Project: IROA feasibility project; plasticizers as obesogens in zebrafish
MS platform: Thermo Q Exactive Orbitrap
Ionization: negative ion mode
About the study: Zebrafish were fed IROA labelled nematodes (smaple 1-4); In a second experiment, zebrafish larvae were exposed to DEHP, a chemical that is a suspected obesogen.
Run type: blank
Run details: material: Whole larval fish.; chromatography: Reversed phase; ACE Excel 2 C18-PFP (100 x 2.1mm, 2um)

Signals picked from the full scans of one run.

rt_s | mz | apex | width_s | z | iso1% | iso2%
339 | 88.901 | 1.2e5 | 2 | - | - | -
340 | 112.989 | 1.9e4 | 1 | - | - | -
341 | 94.924 | 1.9e4 | 2 | - | - | -
342 | 211.055 | 1.7e4 | 2 | - | - | -
342 | 89.074 | 1.4e5 | 3 | - | - | -
342 | 88.899 | 1.2e5 | 2 | - | - | -
342 | 219.893 | 2.2e4 | 2 | - | - | -
342 | 82.971 | 1.9e4 | 1 | - | - | -
343 | 89.010 | 1.6e5 | 14 | - | - | -
344 | 256.903 | 2.0e4 | 4 | - | - | -
344 | 144.945 | 1.9e4 | 4 | - | - | -
346 | 144.992 | 1.7e4 | 1 | - | - | -
347 | 299.859 | 1.9e4 | 1 | - | - | -
347 | 100.988 | 6.1e4 | 1 | - | - | -
348 | 89.075 | 1.7e5 | 2 | - | - | -
348 | 88.899 | 1.4e5 | 5 | - | - | -
348 | 219.893 | 1.9e4 | 3 | - | - | -
349 | 88.901 | 1.1e5 | 2 | - | - | -
349 | 89.011 | 1.1e5 | 1 | - | - | -
350 | 157.979 | 1.8e4 | 8 | - | - | -
350 | 100.988 | 6.2e4 | 3 | - | - | -
350 | 189.999 | 2.8e4 | 15 | - | - | -
351 | 174.004 | 3.4e4 | 31 | - | - | -
352 | 100.988 | 6.2e4 | 3 | - | - | -
352 | 299.860 | 2.5e4 | 1 | - | - | -
352 | 89.075 | 1.4e5 | 2 | - | - | -
352 | 88.902 | 6.5e4 | 4 | - | - | -
353 | 89.077 | 3.7e4 | 2 | - | - | -
354 | 88.965 | 1.2e5 | 11 | - | - | -
356 | 100.988 | 5.1e4 | 3 | - | - | -
356 | 302.899 | 1.9e4 | 4 | - | - | -
356 | 196.941 | 2.0e4 | 9 | - | - | -
356 | 88.901 | 9.2e4 | 1 | - | - | -
357 | 103.999 | 2.6e4 | 7 | - | - | -
357 | 89.075 | 9.2e4 | 3 | - | - | -
358 | 88.899 | 8.5e4 | 2 | - | - | -
358 | 100.988 | 4.3e4 | 1 | - | - | -
358 | 184.970 | 3.4e4 | 59 | - | - | -
358 | 238.877 | 2.1e4 | 7 | - | - | -
358 | 308.914 | 2.0e4 | 8 | - | - | -
358 | 134.009 | 2.4e4 | 23 | - | - | -
360 | 134.866 | 1.9e4 | 3 | - | - | -
360 | 88.901 | 8.2e4 | 2 | - | - | -
361 | 92.025 | 8.0e4 | 12 | - | - | -
361 | 89.076 | 8.1e4 | 2 | - | - | -
361 | 131.018 | 2.1e4 | 3 | - | - | -
362 | 100.988 | 5.0e4 | 6 | - | - | -
362 | 89.024 | 3.5e4 | 58 | - | - | -
363 | 92.025 | 7.9e4 | 3 | - | - | -
363 | 211.981 | 4.3e4 | 52 | - | - | -
363 | 299.859 | 2.0e4 | 6 | - | - | -
364 | 131.035 | 1.1e5 | 4 | - | - | -
364 | 89.075 | 1.3e5 | 1 | - | - | -
364 | 148.025 | 1.2e5 | 58 | - | - | -
364 | 102.019 | 7.9e4 | 17 | - | - | -
364 | 88.902 | 4.8e4 | 1 | - | - | -
364 | 88.899 | 9.5e4 | 1 | - | - | -
364 | 89.076 | 5.3e4 | 3 | - | - | -
364 | 99.019 | 7.3e4 | 15 | - | - | -
364 | 133.014 | 5.0e4 | 69 | - | - | -
364 | 127.999 | 4.5e4 | 34 | - | - | -
364 | 100.988 | 4.3e4 | 1 | - | - | -
365 | 149.009 | 6.0e4 | 48 | - | - | -
365 | 155.010 | 4.6e4 | 43 | - | - | -
366 | 100.988 | 4.2e4 | 5 | - | - | -
366 | 115.999 | 6.0e4 | 59 | - | - | -
367 | 201.015 | 4.8e4 | 43 | - | - | -
368 | 89.010 | 1.0e5 | 7 | - | - | -
369 | 92.025 | 1.0e5 | 4 | - | - | -
369 | 92.025 | 1.0e5 | 2 | - | - | -
370 | 88.899 | 8.7e4 | 2 | - | - | -
370 | 136.932 | 2.5e4 | 29 | - | - | -
370 | 176.020 | 1.9e4 | 14 | - | - | -
370 | 219.893 | 2.3e4 | 3 | - | - | -
371 | 227.054 | 4.2e4 | 2 | - | - | -
371 | 204.015 | 1.8e4 | 8 | - | - | -
371 | 159.066 | 1.6e5 | 3 | 1 | 9 | -
371 | 97.065 | 5.2e4 | 3 | - | - | -
371 | 101.024 | 4.9e4 | 3 | - | - | -
372 | 185.020 | 2.7e4 | 37 | - | - | -
372 | 100.988 | 3.4e4 | 4 | - | - | -
373 | 92.025 | 1.0e5 | 2 | - | - | -
373 | 73.996 | 1.7e4 | 2 | - | - | -
373 | 88.899 | 7.6e4 | 1 | - | - | -
374 | 89.075 | 9.9e4 | 1 | - | - | -
374 | 137.981 | 2.6e4 | 71 | - | - | -
374 | 99.019 | 9.3e4 | 10 | - | - | -
374 | 158.009 | 4.9e4 | 48 | - | - | -
374 | 88.901 | 6.1e4 | 2 | - | - | -
374 | 74.024 | 1.9e4 | 12 | - | - | -
374 | 88.965 | 9.3e4 | 7 | - | - | -
374 | 175.036 | 2.0e4 | 9 | - | - | -
376 | 169.026 | 7.4e4 | 58 | - | - | -
376 | 231.025 | 3.3e4 | 47 | - | - | -
376 | 143.009 | 2.0e4 | 2 | - | - | -
376 | 109.004 | 2.8e4 | 80 | - | - | -
376 | 92.025 | 1.1e5 | 8 | - | - | -
376 | 97.004 | 4.3e4 | 13 | - | - | -
376 | 215.031 | 3.0e4 | 36 | - | - | -
377 | 164.072 | 1.4e5 | 2 | 1 | 10 | -
